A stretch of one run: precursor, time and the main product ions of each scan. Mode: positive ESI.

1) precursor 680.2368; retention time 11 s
```
149.055 (5)
267.158 (5)
304.905 (6)
337.103 (67)
338.105 (20)
365.135 (100)
366.139 (45)
431.046 (5)
505.509 (5)
601.698 (5)
```

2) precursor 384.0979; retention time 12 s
```
102.017 (26)
149.056 (100)
198.934 (21)
199.046 (14)
207.048 (17)
225.058 (29)
250.930 (17)
252.086 (13)
253.051 (19)
323.076 (20)
341.019 (21)
352.040 (15)
355.101 (62)
356.107 (45)
357.100 (17)
361.027 (46)
364.923 (19)
384.102 (58)
```

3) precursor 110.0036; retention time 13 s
```
81.024 (6)
82.008 (72)
83.009 (8)
83.054 (6)
86.989 (70)
87.988 (13)
88.018 (7)
98.010 (5)
100.019 (100)
101.022 (6)
104.998 (62)
105.998 (6)
110.003 (45)
```

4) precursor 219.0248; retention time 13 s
```
90.970 (6)
136.005 (3)
149.931 (3)
152.016 (4)
153.194 (4)
157.110 (3)
162.001 (3)
165.183 (4)
167.998 (4)
179.000 (3)
182.030 (3)
182.992 (3)
191.036 (14)
192.006 (3)
200.040 (12)
203.048 (3)
209.046 (10)
219.025 (100)
```

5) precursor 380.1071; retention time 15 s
```
191.037 (8)
200.042 (79)
201.050 (6)
203.050 (100)
209.047 (8)
290.074 (25)
```

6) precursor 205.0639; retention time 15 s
```
102.050 (7)
125.093 (4)
128.106 (6)
130.047 (18)
142.046 (9)
144.061 (5)
146.046 (7)
147.030 (4)
158.077 (7)
162.097 (5)
172.117 (6)
178.007 (5)
186.075 (9)
193.042 (4)
194.034 (5)
198.053 (6)
203.049 (33)
205.065 (100)
```

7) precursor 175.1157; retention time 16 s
```
85.023 (1)
97.070 (1)
102.046 (1)
112.085 (2)
113.067 (4)
114.100 (1)
116.067 (12)
128.104 (3)
129.068 (2)
130.088 (5)
141.068 (2)
146.123 (1)
158.089 (7)
159.072 (25)
160.031 (2)
160.077 (3)
164.030 (4)
175.116 (100)
```

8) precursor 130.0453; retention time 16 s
```
79.994 (5)
84.038 (57)
87.949 (4)
111.026 (5)
112.083 (10)
118.996 (5)
119.016 (4)
120.040 (5)
130.045 (100)
```

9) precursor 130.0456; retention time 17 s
```
84.039 (49)
84.074 (7)
85.021 (4)
85.040 (4)
86.093 (4)
97.022 (5)
97.984 (4)
112.083 (6)
118.034 (4)
120.017 (4)
130.045 (100)
```

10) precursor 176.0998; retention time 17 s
```
91.032 (5)
103.033 (5)
113.065 (9)
114.094 (7)
116.066 (14)
127.035 (4)
130.093 (6)
132.062 (6)
133.089 (5)
145.029 (5)
151.038 (6)
155.023 (7)
158.080 (8)
159.072 (100)
164.012 (5)
164.032 (5)
165.040 (5)
176.103 (22)
```

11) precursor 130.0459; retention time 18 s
```
80.022 (2)
84.037 (20)
85.022 (6)
85.043 (2)
88.945 (1)
101.054 (3)
111.040 (2)
112.081 (14)
113.085 (2)
118.034 (2)
119.014 (2)
130.045 (100)
```

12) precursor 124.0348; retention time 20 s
```
79.046 (16)
96.043 (22)
106.020 (20)
107.063 (35)
124.034 (100)
```

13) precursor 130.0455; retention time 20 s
```
84.038 (34)
112.076 (1)
130.045 (100)
```

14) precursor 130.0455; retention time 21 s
```
84.038 (47)
86.091 (2)
130.045 (100)
```

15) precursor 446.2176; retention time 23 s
```
86.091 (14)
132.098 (100)
133.101 (7)
149.056 (10)
233.078 (4)
```

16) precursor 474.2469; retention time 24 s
```
86.091 (30)
99.988 (6)
115.032 (6)
125.092 (8)
129.047 (6)
132.098 (100)
163.074 (38)
224.982 (7)
230.973 (6)
233.075 (6)
243.092 (6)
261.106 (7)
269.051 (11)
293.173 (6)
311.013 (6)
341.079 (7)
359.067 (6)
391.415 (8)
```

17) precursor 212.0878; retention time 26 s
```
105.030 (10)
141.094 (6)
148.101 (4)
149.034 (8)
149.056 (100)
150.060 (6)
195.078 (12)
212.090 (18)
```

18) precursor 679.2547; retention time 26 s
```
143.036 (4)
176.992 (5)
227.087 (5)
337.104 (48)
338.114 (12)
365.135 (100)
366.143 (12)
367.141 (5)
432.004 (6)
```

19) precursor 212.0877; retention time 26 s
```
105.030 (27)
111.078 (5)
126.052 (5)
149.056 (100)
150.058 (5)
154.963 (4)
194.040 (4)
195.071 (6)
196.055 (6)
212.089 (45)
```

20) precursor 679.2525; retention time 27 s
```
256.089 (4)
313.049 (4)
329.946 (4)
337.102 (38)
338.109 (9)
365.133 (100)
366.140 (36)
367.144 (4)
558.804 (5)
```

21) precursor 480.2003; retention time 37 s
```
97.023 (6)
120.072 (11)
121.081 (7)
143.066 (7)
149.057 (9)
162.046 (6)
163.072 (6)
166.083 (100)
167.084 (15)
167.149 (6)
175.146 (5)
233.078 (7)
337.098 (22)
338.106 (9)
356.834 (6)
362.940 (5)
363.020 (5)
369.105 (6)
```

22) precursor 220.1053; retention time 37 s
```
82.060 (7)
94.055 (6)
95.056 (13)
105.025 (4)
122.997 (5)
176.114 (100)
177.117 (13)
196.046 (5)
200.077 (5)
220.103 (35)
```

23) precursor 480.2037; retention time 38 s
```
120.076 (22)
149.051 (6)
166.085 (100)
167.086 (12)
179.065 (6)
212.899 (5)
243.084 (6)
275.093 (8)
291.925 (6)
323.168 (5)
334.012 (7)
335.015 (8)
338.103 (6)
354.026 (7)
356.979 (6)
363.115 (5)
365.044 (6)
376.981 (5)
```

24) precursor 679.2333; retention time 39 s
```
337.105 (45)
338.108 (13)
365.134 (100)
366.140 (28)
```

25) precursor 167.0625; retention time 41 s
```
84.952 (5)
85.024 (7)
93.059 (6)
102.967 (6)
105.033 (5)
111.081 (6)
118.060 (7)
120.076 (100)
121.062 (4)
121.079 (6)
125.979 (4)
132.041 (5)
138.039 (4)
148.071 (6)
```

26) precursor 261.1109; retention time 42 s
```
130.045 (6)
135.079 (5)
136.914 (4)
136.927 (5)
150.063 (7)
152.043 (10)
153.020 (7)
173.046 (6)
177.996 (6)
197.994 (7)
201.183 (5)
207.133 (5)
214.939 (6)
236.909 (4)
242.140 (13)
243.130 (6)
251.129 (8)
261.109 (100)
```

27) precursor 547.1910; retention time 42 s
```
233.076 (15)
337.104 (100)
338.108 (11)
```

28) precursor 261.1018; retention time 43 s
```
110.016 (69)
119.040 (46)
130.979 (60)
144.088 (49)
154.931 (71)
154.996 (80)
160.040 (100)
166.058 (54)
172.945 (83)
199.132 (49)
200.978 (77)
218.996 (69)
231.034 (71)
242.132 (69)
243.092 (71)
```

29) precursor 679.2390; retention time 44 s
```
337.102 (40)
338.103 (12)
365.134 (100)
366.140 (20)
```

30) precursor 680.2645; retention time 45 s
```
337.104 (45)
338.103 (12)
365.135 (100)
366.136 (21)
367.143 (4)
```

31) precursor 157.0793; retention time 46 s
```
83.042 (7)
99.039 (5)
111.114 (9)
112.070 (6)
115.069 (8)
117.929 (8)
139.107 (8)
157.081 (100)
```

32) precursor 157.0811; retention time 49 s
```
83.043 (6)
106.988 (11)
113.055 (13)
130.997 (8)
139.070 (6)
140.101 (8)
141.052 (5)
146.052 (5)
153.947 (4)
157.081 (100)
```

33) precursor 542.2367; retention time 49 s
```
228.118 (15)
337.104 (100)
338.107 (43)
```

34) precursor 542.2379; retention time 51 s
```
228.120 (13)
229.122 (4)
337.104 (100)
338.108 (24)
```

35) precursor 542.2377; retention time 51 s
```
228.118 (12)
337.103 (100)
338.109 (17)
```

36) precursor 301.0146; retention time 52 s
```
105.029 (4)
143.105 (6)
169.049 (10)
185.079 (9)
186.090 (26)
187.088 (10)
202.102 (5)
221.056 (100)
222.054 (6)
222.081 (4)
223.054 (26)
252.102 (4)
273.075 (4)
```

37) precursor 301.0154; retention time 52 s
```
162.962 (4)
186.086 (33)
204.038 (13)
219.042 (4)
221.056 (100)
222.062 (24)
223.052 (12)
269.047 (4)
301.017 (22)
```

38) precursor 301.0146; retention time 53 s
```
185.081 (6)
186.087 (18)
202.107 (7)
204.033 (6)
221.057 (100)
222.061 (25)
223.056 (29)
238.082 (4)
247.816 (4)
252.027 (5)
299.150 (6)
301.015 (26)
```

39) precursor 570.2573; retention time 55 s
```
223.039 (5)
228.124 (12)
337.104 (11)
365.136 (100)
365.185 (4)
366.138 (32)
367.144 (12)
383.114 (4)
412.913 (4)
423.040 (4)
461.550 (6)
```

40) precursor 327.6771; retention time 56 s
```
117.050 (6)
148.103 (8)
163.024 (5)
183.101 (5)
207.026 (6)
225.111 (100)
228.120 (15)
228.989 (5)
230.943 (9)
262.088 (11)
269.045 (7)
283.181 (8)
285.029 (7)
285.065 (6)
320.841 (7)
327.677 (19)
```

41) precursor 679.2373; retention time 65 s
```
337.104 (47)
338.106 (11)
365.137 (100)
366.139 (41)
367.139 (9)
```

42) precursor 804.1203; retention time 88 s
```
144.105 (5)
183.096 (100)
184.099 (16)
188.067 (5)
233.078 (4)
340.072 (6)
415.433 (5)
553.980 (6)
561.116 (9)
593.958 (9)
603.449 (6)
615.903 (6)
643.963 (5)
644.007 (11)
646.641 (8)
662.930 (5)
704.148 (9)
706.987 (5)
```

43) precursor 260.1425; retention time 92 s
```
86.088 (30)
124.925 (18)
125.088 (28)
126.048 (35)
127.068 (22)
130.046 (26)
132.098 (40)
143.102 (65)
171.080 (33)
178.074 (32)
180.088 (100)
186.086 (31)
207.109 (23)
225.146 (29)
231.085 (19)
241.144 (16)
243.022 (18)
254.944 (24)
```

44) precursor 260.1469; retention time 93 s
```
107.080 (12)
116.003 (24)
127.032 (14)
143.098 (31)
149.008 (12)
157.976 (14)
164.916 (15)
176.100 (13)
180.092 (100)
188.975 (13)
191.059 (18)
197.047 (16)
199.055 (18)
199.115 (18)
200.978 (13)
232.018 (16)
234.806 (13)
242.026 (19)
```

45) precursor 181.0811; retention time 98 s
```
86.946 (6)
90.944 (9)
125.054 (4)
131.032 (8)
135.042 (7)
141.953 (6)
154.992 (7)
159.962 (17)
160.988 (4)
162.053 (7)
164.976 (5)
165.085 (11)
166.106 (4)
181.083 (100)
```

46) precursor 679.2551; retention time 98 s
```
201.032 (4)
337.105 (46)
338.107 (11)
365.136 (100)
366.138 (22)
366.174 (4)
367.135 (6)
445.039 (5)
486.579 (4)
```

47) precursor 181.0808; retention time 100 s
```
97.956 (6)
110.967 (6)
123.037 (6)
141.951 (8)
147.001 (6)
157.051 (8)
157.968 (5)
159.968 (20)
163.077 (5)
165.080 (9)
177.971 (6)
181.081 (100)
```

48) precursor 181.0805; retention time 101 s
```
90.941 (3)
99.036 (5)
110.030 (4)
113.960 (5)
137.094 (4)
141.955 (14)
146.038 (4)
159.965 (10)
163.110 (3)
165.080 (4)
170.958 (5)
177.967 (6)
181.081 (100)
```

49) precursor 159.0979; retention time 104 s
```
95.079 (8)
97.035 (11)
97.058 (23)
118.046 (9)
123.073 (10)
124.041 (13)
128.944 (14)
130.118 (7)
141.002 (12)
141.088 (100)
141.958 (5)
159.099 (13)
```

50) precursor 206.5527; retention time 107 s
```
105.029 (100)
106.033 (10)
125.050 (11)
141.086 (12)
147.010 (13)
149.090 (22)
157.987 (10)
161.050 (11)
163.941 (13)
175.989 (9)
177.055 (20)
182.998 (17)
186.069 (10)
187.953 (12)
195.046 (29)
196.077 (9)
197.017 (15)
204.051 (39)
```

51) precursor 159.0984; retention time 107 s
```
81.065 (12)
97.060 (26)
99.070 (7)
100.960 (7)
106.984 (17)
125.001 (10)
135.941 (6)
136.037 (8)
141.087 (100)
144.026 (7)
149.025 (5)
152.991 (5)
```

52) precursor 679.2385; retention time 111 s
```
337.103 (47)
338.105 (19)
345.109 (4)
365.136 (100)
366.139 (12)
```

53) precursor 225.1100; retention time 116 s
```
105.025 (6)
107.080 (17)
151.071 (6)
159.966 (5)
161.115 (8)
207.070 (9)
207.089 (9)
208.096 (11)
209.043 (10)
209.151 (7)
217.080 (5)
223.054 (9)
225.108 (100)
```

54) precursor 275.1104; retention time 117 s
```
105.022 (8)
132.076 (11)
139.110 (7)
152.993 (5)
181.129 (8)
191.977 (7)
207.045 (5)
213.023 (10)
216.102 (6)
217.081 (9)
218.078 (7)
223.057 (11)
230.072 (8)
237.039 (6)
275.110 (100)
```

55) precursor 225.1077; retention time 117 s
```
102.963 (6)
105.029 (6)
149.061 (7)
159.967 (7)
164.112 (10)
176.033 (8)
177.973 (6)
183.058 (10)
190.950 (13)
191.075 (8)
194.076 (10)
201.051 (10)
204.076 (9)
205.032 (7)
207.060 (7)
207.096 (16)
208.082 (10)
225.106 (100)
```

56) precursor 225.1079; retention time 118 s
```
85.021 (6)
89.051 (7)
105.027 (5)
109.096 (9)
129.991 (4)
133.094 (5)
149.008 (5)
159.966 (6)
166.060 (10)
182.963 (5)
193.110 (6)
206.049 (5)
206.161 (4)
207.060 (4)
208.100 (5)
209.076 (4)
225.108 (100)
```

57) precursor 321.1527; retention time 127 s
```
85.096 (2)
123.053 (3)
139.031 (2)
161.048 (2)
202.053 (3)
211.025 (4)
213.032 (3)
231.063 (2)
239.121 (3)
243.110 (2)
265.013 (2)
278.088 (4)
291.082 (3)
303.139 (39)
303.178 (4)
304.146 (7)
319.136 (8)
321.150 (100)
```

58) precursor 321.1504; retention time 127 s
```
89.031 (4)
113.082 (3)
137.000 (3)
139.038 (3)
144.061 (3)
155.100 (3)
179.999 (2)
184.121 (3)
231.073 (3)
244.123 (3)
273.017 (3)
293.909 (4)
303.141 (60)
303.190 (3)
321.151 (100)
```

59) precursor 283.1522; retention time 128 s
```
87.038 (7)
140.121 (6)
149.056 (8)
163.144 (6)
184.028 (7)
219.104 (5)
221.016 (5)
222.084 (16)
223.200 (10)
224.098 (13)
231.061 (8)
242.164 (8)
245.191 (7)
252.126 (7)
265.235 (7)
266.123 (6)
281.119 (7)
283.149 (100)
```

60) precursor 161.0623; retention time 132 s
```
105.949 (2)
117.033 (4)
124.950 (2)
125.057 (4)
126.043 (3)
128.023 (3)
129.035 (4)
130.026 (4)
135.050 (4)
137.050 (4)
138.037 (4)
139.049 (15)
143.066 (8)
148.056 (9)
149.039 (5)
151.183 (6)
161.062 (100)
```

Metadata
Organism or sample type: Homo sapiens
Acquired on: maXis
Study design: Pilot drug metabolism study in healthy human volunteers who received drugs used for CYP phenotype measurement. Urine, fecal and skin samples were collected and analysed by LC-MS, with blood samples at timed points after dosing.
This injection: clinical group: healthy; material: skin
Project: DrugMetabolism
Keywords: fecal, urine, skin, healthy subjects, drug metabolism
